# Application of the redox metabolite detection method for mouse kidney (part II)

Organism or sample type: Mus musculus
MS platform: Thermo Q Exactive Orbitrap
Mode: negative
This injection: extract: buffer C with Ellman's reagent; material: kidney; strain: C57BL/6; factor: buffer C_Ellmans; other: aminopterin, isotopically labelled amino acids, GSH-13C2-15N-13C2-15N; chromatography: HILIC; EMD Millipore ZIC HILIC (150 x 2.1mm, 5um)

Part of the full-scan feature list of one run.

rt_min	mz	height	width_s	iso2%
3.65	153.988	1.4e6	10	-
3.65	258.012	1.3e6	9	-
3.70	122.991	5.6e7	12	-
3.70	243.985	1.5e6	6	-
3.72	812.923	2.1e6	12	-
3.72	106.996	1.9e6	7	-
3.72	309.984	1.9e6	7	-
3.72	229.016	1.8e6	7	-
3.74	395.008	2.1e6	17	-
3.77	134.007	2.9e6	7	-
3.77	261.996	1.7e6	3	-
3.79	258.091	2.2e6	5	-
3.79	198.002	2.8e6	14	-
3.79	234.969	2.1e6	6	-
3.82	245.982	3.3e6	4	-
3.82	129.019	3.2e6	9	-
3.82	212.002	2.4e6	7	-
3.82	257.943	1.7e6	13	-
3.82	258.016	1.7e6	9	-
3.82	233.986	1.7e6	3	-
3.82	233.976	1.5e6	9	-
3.84	394.944	1.1e7	9	-
3.84	394.931	5.3e6	9	-
3.84	398.968	4.0e6	29	-
3.84	243.985	3.4e6	7	-
3.84	258.008	2.8e6	4	-
3.84	258.024	2.8e6	13	-
3.84	111.994	2.6e6	17	-
3.84	153.989	2.2e6	13	-
3.84	173.007	2.0e6	6	-
3.84	305.978	1.6e6	7	-
3.84	277.995	1.6e6	6	-
3.87	139.989	3.5e7	20	-
3.87	201.002	4.4e6	32	-
3.87	212.018	3.1e6	10	-
3.87	123.986	2.6e6	17	-
3.87	257.870	2.5e6	10	-
3.87	241.974	2.4e6	7	-
3.87	82.996	2.4e6	13	-
3.87	262.977	2.3e6	6	-
3.89	225.997	4.9e6	29	-
3.89	228.979	3.9e6	22	-
3.89	308.990	2.0e6	10	-
3.91	244.973	8.5e6	30	-
3.91	230.981	1.1e7	35	-
3.91	416.947	2.5e6	4	-
3.91	189.979	2.3e6	12	-
3.91	395.015	1.5e6	4	-
3.94	231.990	3.5e7	36	-
3.94	257.970	2.2e7	34	-
3.94	257.963	1.1e7	26	-
3.96	122.991	8.7e7	16	-
3.96	197.977	1.0e7	39	-
3.96	135.986	7.4e6	39	-
3.96	258.004	6.2e6	20	-
3.96	226.008	4.2e6	8	-
3.96	258.008	3.9e6	12	-
3.96	184.023	2.9e6	27	-
3.96	233.986	2.7e6	19	-
3.96	227.000	2.1e6	4	-
3.99	262.983	5.5e6	4	-
3.99	232.993	4.7e6	36	-
4.00	261.509	1.9e6	35	-
4.01	228.013	1.9e7	35	-
4.01	258.000	1.4e7	32	-
4.01	274.980	1.3e7	30	-
4.01	138.020	9.5e6	32	-
4.01	305.970	7.2e6	18	-
4.01	395.000	5.8e6	33	-
4.01	162.002	5.5e6	30	-
4.01	214.987	4.5e6	20	-
4.01	98.743	3.8e6	43	-
4.01	155.993	3.2e6	25	-
4.01	212.018	2.5e6	7	-
4.01	168.046	2.2e6	7	-
4.01	395.175	1.7e6	6	-
4.03	275.979	9.0e7	36	-
4.03	140.982	3.0e7	30	-
4.03	172.023	1.5e7	36	-
4.03	171.015	6.0e6	26	-
4.03	111.020	4.1e6	13	-
4.03	234.969	3.2e6	6	-
4.03	241.974	2.8e6	4	-
4.03	233.977	2.5e6	5	-
4.03	395.015	2.4e6	4	-
4.05	394.938	1.2e7	42	-
4.06	257.982	4.4e9	36	8
4.06	229.987	4.3e8	36	9
4.06	395.968	3.6e8	42	-
4.06	152.989	3.6e8	39	5
4.06	197.987	1.8e8	38	-
4.06	396.960	1.8e8	43	-
4.06	169.992	1.7e8	38	6
4.06	196.979	1.4e8	38	-
4.06	306.985	1.2e8	36	-
4.06	350.976	7.8e7	3	8
4.06	153.997	6.7e7	39	-
4.06	200.018	3.2e7	38	-
4.06	261.980	3.1e7	33	-
4.06	197.481	1.6e7	35	-
4.06	216.979	7.5e6	36	-
4.06	233.982	7.3e6	3	-
4.06	398.956	5.1e6	19	-
4.06	164.989	4.1e6	32	-
4.06	123.986	3.4e6	22	-
4.06	205.974	3.2e6	17	-
4.06	321.985	3.2e6	22	-
4.06	286.971	2.6e6	6	-
4.06	395.023	2.0e6	6	-
4.06	94.996	1.9e6	7	-
4.06	394.756	1.8e6	4	-
4.08	138.986	5.7e8	38	1
4.08	122.991	9.9e7	16	-
4.08	213.992	1.6e7	36	-
4.08	205.987	1.3e7	33	-
4.08	304.978	1.1e7	31	-
4.08	204.979	9.6e6	35	-
4.08	277.976	9.2e6	36	-
4.08	175.010	5.7e6	22	-
4.08	198.975	3.5e6	9	-
4.08	177.979	3.5e6	39	-
4.10	394.965	2.3e9	42	-
4.10	261.517	2.7e6	35	-
4.11	273.976	8.2e7	36	-
4.11	110.991	4.8e7	32	-
4.11	397.964	2.9e7	40	-
4.11	107.991	1.8e7	42	-
4.11	124.994	1.2e7	40	-
4.11	308.981	9.0e6	38	-
4.11	201.992	3.7e6	32	-
4.11	330.528	2.9e6	17	-
4.11	261.990	2.9e6	9	-
4.11	176.984	1.9e6	6	-
4.11	261.996	1.6e6	6	-
4.13	303.975	6.0e7	36	-
4.13	227.005	2.7e7	35	-
4.13	242.982	2.5e7	29	-
4.13	199.010	1.9e7	38	-
4.13	307.989	1.3e7	34	12
4.13	159.985	9.3e6	35	-
4.13	123.994	8.3e6	30	-
4.13	217.987	5.8e6	27	-
4.13	124.987	5.7e6	36	-
4.13	232.986	5.6e6	24	-
4.13	139.985	5.3e6	33	-
4.13	82.996	3.0e6	13	-
4.15	256.974	4.8e6	10	-
4.15	394.992	1.5e7	39	-
4.15	198.990	1.4e7	36	-
4.15	215.995	8.2e6	36	-
4.15	151.981	5.3e6	36	-
4.15	134.007	2.9e6	12	-
4.15	153.989	2.9e6	16	-
4.15	228.996	1.9e6	10	-
4.15	266.090	1.7e6	16	-
4.18	790.942	1.9e8	35	22
4.18	203.995	1.2e7	32	-
4.18	261.973	9.4e6	33	-
4.18	199.983	9.1e6	33	-
4.18	87.885	5.8e6	33	-
4.18	197.982	5.5e6	35	-
4.18	394.931	4.9e6	13	-
4.18	87.883	4.9e6	27	-
4.18	201.021	4.9e6	33	-
4.18	229.016	3.5e6	8	-
4.18	214.987	3.4e6	9	-
4.18	212.018	2.3e6	10	-
4.18	277.995	1.6e6	7	-
4.20	232.974	2.0e7	36	7
4.20	258.024	2.5e6	4	-
4.20	241.974	2.4e6	7	-
4.20	212.984	2.0e6	7	-
4.20	103.040	1.9e6	6	-
4.23	257.943	2.0e6	7	-
4.23	227.000	1.7e6	4	-
4.25	258.092	2.0e6	5	-
4.25	416.947	3.4e6	18	-
4.25	258.016	2.3e6	5	-
4.25	94.996	1.6e6	6	-
4.25	395.015	1.6e6	6	-
4.25	262.977	1.4e6	6	-
4.27	134.047	9.7e6	22	-
4.27	335.017	3.4e6	4	-
4.27	198.975	1.9e6	6	-
4.27	812.924	1.7e6	17	-
4.30	120.999	1.5e6	16	-
4.32	394.931	1.6e6	12	-
4.40	94.981	9.4e6	19	-
4.40	218.104	7.1e6	17	-
4.40	506.948	2.2e6	13	-
4.40	255.233	2.2e6	89	-
4.40	184.961	1.6e6	23	-
4.49	138.002	1.6e6	36	-
4.52	281.249	1.5e6	72	-
4.64	181.992	5.2e6	49	-
4.66	166.018	1.5e6	22	-
4.69	362.993	6.4e7	31	2
4.69	272.002	3.5e7	28	-
4.69	275.013	2.8e7	31	4
4.69	198.015	9.7e6	32	5
